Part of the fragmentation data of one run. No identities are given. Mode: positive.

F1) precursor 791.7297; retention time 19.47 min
193.030:231
193.935:231
226.949:193
270.985:193
321.888:197
371.162:284
383.238:239
427.313:193
451.204:205
520.793:205
538.418:246
583.886:205
614.723:208
734.619:201
788.697:227
789.588:254
789.723:262
791.727:10000

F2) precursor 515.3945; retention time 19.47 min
203.070:247
226.947:725
242.932:332
243.942:236
302.208:303
308.886:247
310.910:264
315.040:309
323.146:236
378.806:242
379.895:230
459.401:230
489.823:259
501.481:259
502.511:287
507.705:287
513.417:259
515.391:10000

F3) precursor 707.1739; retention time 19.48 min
158.962:1027
226.945:1327
261.126:611
294.935:600
301.217:750
317.273:634
360.304:577
425.135:646
430.907:853
520.344:681
524.917:623
624.512:588
686.655:577
703.546:681
704.614:853
705.142:750
705.481:1199
707.172:10000

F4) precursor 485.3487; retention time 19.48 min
158.968:837
161.093:663
173.086:806
205.200:853
234.882:695
300.971:663
386.225:695
441.297:3713
442.301:4819
443.307:1406
448.103:679
448.794:727
481.315:884
482.270:711
482.792:1042
483.286:932
483.380:932
485.345:10000

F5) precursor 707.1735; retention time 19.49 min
135.003:464
158.966:2013
217.109:492
218.112:519
226.953:592
227.952:720
287.237:483
430.914:537
649.563:464
672.452:629
685.719:492
697.383:519
704.698:646
705.126:610
705.470:1202
705.485:1311
705.631:574
707.172:10000

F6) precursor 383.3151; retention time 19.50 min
184.869:426
187.057:400
220.173:375
237.169:409
247.141:315
251.169:434
273.290:486
313.160:443
315.219:298
316.094:477
323.253:358
350.273:383
354.303:332
381.192:375
381.303:732
383.314:10000

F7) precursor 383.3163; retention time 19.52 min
125.024:591
137.097:424
137.118:424
175.113:525
219.839:513
249.906:625
273.027:480
281.134:424
287.136:457
309.858:435
315.238:469
316.228:502
319.361:446
324.231:424
343.128:424
352.201:513
381.301:435
383.313:10000

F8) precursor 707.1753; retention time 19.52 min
146.120:703
158.965:950
217.108:625
226.953:859
250.970:664
329.066:638
363.251:1263
432.161:729
459.312:768
606.868:755
687.662:1315
703.628:651
704.572:1289
704.621:872
705.409:742
705.492:1159
705.664:847
707.166:10000

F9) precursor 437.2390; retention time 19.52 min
99.058:775
114.971:740
145.085:740
153.099:740
195.123:740
217.109:723
225.802:1119
226.946:809
258.774:757
300.976:964
302.074:809
315.155:809
327.241:706
357.357:3269
371.179:1790
383.356:740
435.266:757
437.238:10000

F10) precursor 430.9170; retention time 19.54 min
49.013:898
152.907:975
158.961:3098
178.112:1109
195.034:861
221.202:880
223.177:861
226.950:10000
227.960:1682
282.186:880
294.934:937
359.224:1013
362.930:1357
363.248:2198
364.257:1013
415.250:880
428.347:1320
429.340:975

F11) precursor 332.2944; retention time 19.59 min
111.081:600
127.115:875
245.108:794
264.151:762
265.958:1718
276.192:681
303.881:616
332.291:10000

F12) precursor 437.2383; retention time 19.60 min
119.080:800
158.963:835
163.138:939
184.885:835
216.909:1044
230.981:852
283.273:1565
284.278:922
337.937:922
357.351:2366
358.360:2035
371.159:1061
382.336:835
394.276:870
414.422:835
419.918:1009
435.209:817
437.234:10000

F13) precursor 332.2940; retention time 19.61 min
126.891:535
129.986:521
131.002:634
197.971:521
207.112:775
215.830:746
261.135:704
265.961:549
287.156:507
326.912:549
330.197:465
330.236:690
332.293:10000

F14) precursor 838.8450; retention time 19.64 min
158.966:2637
226.920:1257
226.952:10000
227.954:1866
294.934:1683
362.930:1542
423.344:1704
441.300:1460
462.427:1278
566.909:2515
582.472:1400
613.492:1156
634.890:2373
702.867:1825
711.089:1257
834.775:1785
835.760:2312
836.778:1237

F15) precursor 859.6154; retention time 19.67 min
139.120:707
226.950:1787
228.026:681
243.943:681
298.888:810
301.243:681
362.920:1606
371.162:874
394.952:681
430.910:1054
441.295:10000
442.299:3882
443.299:1337
483.333:694
855.688:1041
856.676:1016
856.757:771
857.215:1118

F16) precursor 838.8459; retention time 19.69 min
141.080:1163
158.962:2769
165.024:1141
226.949:10000
227.953:2008
362.922:2094
381.296:1332
423.337:3130
430.914:2515
430.956:1163
434.890:1332
566.883:4016
634.871:1967
694.840:1163
702.865:3616
779.697:1628
835.778:1881
836.760:1375

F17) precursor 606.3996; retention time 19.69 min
158.967:1416
197.972:1733
226.949:952
270.976:1226
362.921:1141
365.714:1438
401.931:1375
428.332:1036
430.927:1226
460.377:1141
469.285:972
570.844:1205
603.395:2368
603.504:1353
603.565:1121
604.415:2452
604.508:1099
606.399:10000

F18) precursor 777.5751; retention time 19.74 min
125.126:801
158.962:1548
226.948:3970
265.951:892
306.896:892
362.927:1329
363.169:838
367.193:838
371.182:1676
430.908:929
441.303:2168
532.366:856
537.921:1293
556.823:874
646.548:820
737.016:820
763.872:892
777.569:10000

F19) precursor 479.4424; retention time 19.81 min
123.991:1730
125.108:1834
154.065:2077
315.159:2007
321.320:4084
323.245:2007
330.293:1765
342.662:1938
346.412:2146
421.359:2596
423.375:2561
435.310:1765
437.010:2250
441.294:7406
442.286:3461
442.699:2146
461.429:10000
462.429:3772

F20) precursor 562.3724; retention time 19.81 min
158.964:1818
206.162:1879
226.950:3818
243.950:1030
357.162:1010
430.916:3838
489.240:990
492.508:1030
493.122:970
506.287:970
525.393:2141
546.510:1455
559.377:2991
559.515:1859
560.384:2444
560.494:1293
560.520:1414
562.368:10000

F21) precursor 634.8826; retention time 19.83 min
158.962:3704
170.102:992
226.949:7876
250.176:2146
271.019:1093
294.940:1923
301.206:1660
362.924:10000
391.773:952
430.911:5342
432.940:1235
498.893:2227
566.895:931
615.555:1316
616.555:1133
631.437:1377
632.431:2490
632.482:1235

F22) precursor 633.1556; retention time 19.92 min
158.965:1125
204.984:248
226.951:2917
271.838:252
293.812:261
294.936:406
358.308:334
362.927:2725
373.102:287
430.917:2891
431.914:359
498.901:834
500.904:269
566.894:500
615.562:261
630.598:257
631.438:1215
633.154:10000

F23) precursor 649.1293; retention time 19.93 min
158.960:1011
174.937:710
226.948:956
306.903:751
340.376:697
362.923:1379
379.917:820
440.986:670
446.892:984
473.128:683
571.979:724
629.567:670
631.579:847
643.683:751
644.996:751
647.447:2158
647.565:847
649.129:10000

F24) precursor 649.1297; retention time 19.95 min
172.974:785
175.953:885
226.947:1670
308.922:918
313.217:835
362.932:1169
378.902:1953
430.914:835
442.879:1436
462.471:918
507.393:818
511.431:785
612.723:968
614.355:801
647.436:1870
647.522:801
647.595:1636
649.130:10000

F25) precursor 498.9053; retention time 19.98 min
68.075:495
90.975:495
158.962:2305
205.192:611
206.151:599
225.046:495
226.951:10000
227.956:841
228.950:518
294.941:876
357.412:541
362.925:1589
430.919:680
433.343:530
441.308:565
496.327:3721
496.387:576
496.829:1313

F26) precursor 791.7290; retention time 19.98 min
158.965:1378
173.071:1108
184.885:781
200.952:668
226.950:3054
265.953:710
270.979:668
323.146:824
362.926:781
388.941:696
473.336:724
478.207:753
524.320:710
651.864:682
685.648:724
741.866:654
789.703:767
791.724:10000

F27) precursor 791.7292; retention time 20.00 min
117.074:599
158.963:846
226.808:693
226.952:3337
320.864:670
362.927:658
430.911:870
430.958:587
449.293:740
482.993:599
498.897:611
563.504:576
654.077:576
677.938:717
684.421:587
719.875:635
789.571:587
791.723:10000

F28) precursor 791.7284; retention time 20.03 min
107.964:661
216.945:785
226.951:2617
232.987:661
245.954:634
265.971:757
295.943:675
362.925:1019
366.897:799
481.010:744
543.664:634
566.900:1005
757.529:648
770.874:909
774.744:648
789.724:688
789.992:840
791.722:10000

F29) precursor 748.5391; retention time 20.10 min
158.960:6232
226.946:10000
231.198:4109
232.972:3150
268.858:3286
304.273:3217
306.920:2944
326.865:3217
411.016:3082
497.333:3082
524.322:3286
543.271:3150
648.399:4725
718.377:3150
726.434:3217
730.145:3082
745.026:3971
746.490:3424

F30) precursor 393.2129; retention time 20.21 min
139.075:474
197.094:585
206.039:605
232.099:474
232.930:907
240.849:494
252.900:464
254.022:534
260.249:514
266.905:544
297.044:484
308.821:464
338.054:555
347.851:464
353.255:494
372.214:494
391.236:484
393.209:10000

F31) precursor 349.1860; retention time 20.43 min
89.966:622
206.070:721
259.055:693
263.873:637
279.913:679
280.869:707
286.959:721
294.924:806
298.881:679
307.856:820
310.670:707
311.903:665
312.923:848
312.979:792
318.397:637
326.863:651
333.851:651
349.181:10000

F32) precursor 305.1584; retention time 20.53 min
172.860:1006
179.877:743
188.868:715
190.875:950
226.896:790
227.884:762
227.951:555
232.851:527
234.866:527
247.905:555
257.788:555
262.850:1327
263.900:734
266.875:546
280.867:1401
281.875:884
282.870:687
305.157:10000

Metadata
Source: Peltigera hymenina (lichen)
Instrument: maXis
Method: UHPLC C18, Maxis Q-TOF, positive ESI
Material: lichen surface scrape
Extract: 50:50 acetonitrile/water
Project: Peltigera sp Lichen Average Surface Scrape
